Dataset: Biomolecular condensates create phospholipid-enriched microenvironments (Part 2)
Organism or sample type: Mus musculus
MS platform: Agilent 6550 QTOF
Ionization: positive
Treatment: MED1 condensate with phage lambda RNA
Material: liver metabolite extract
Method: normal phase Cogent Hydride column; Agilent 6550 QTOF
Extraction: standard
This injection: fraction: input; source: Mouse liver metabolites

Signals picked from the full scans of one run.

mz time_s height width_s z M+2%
901.2 452 7.4e4 13 - -
609.1 452 5.7e4 11 - -
247.1 471 1.2e5 107 - -
233.1 474 6.7e4 99 - -
189.1 479 3.2e5 148 - -
205.1 479 4.0e4 5 - -
188.1 480 5.0e4 7 - -
900.2 482 1.1e5 21 1 -
351.2 488 4.9e4 144 - -
859.2 491 5.0e4 26 - -
166.1 493 4.3e5 8 1 -
120.1 493 1.2e5 8 - -
405.0 494 4.1e4 31 - -
182.1 499 2.4e5 8 - -
187.1 499 2.1e5 168 - -
165.1 499 3.8e4 5 - -
574.1 503 2.4e5 14 1 -
129.1 506 4.5e4 80 - -
190.1 508 1.9e5 12 - -
176.1 509 3.1e5 12 - -
102.1 509 5.2e4 20 - -
284.1 510 1.6e5 12 - -
194.1 511 8.2e5 10 1 -
294.2 511 2.3e5 18 - -
666.1 512 1.7e5 20 1 -
350.1 512 1.0e5 8 - -
321.1 513 7.8e4 28 - -
276.1 513 4.6e4 25 - -
150.1 515 3.0e5 9 - -
133.0 515 5.5e4 8 - -
132.1 517 1.9e6 6 1 -
131.1 519 8.4e4 63 - -
235.1 524 2.3e5 62 1 -
316.1 526 5.7e4 46 - -
331.1 528 4.7e5 48 1 9
274.1 528 1.4e5 10 - -
371.3 528 4.0e4 8 - -
132.1 529 2.0e6 9 1 -
86.1 529 5.1e5 9 1 -
192.1 529 4.1e4 10 - -
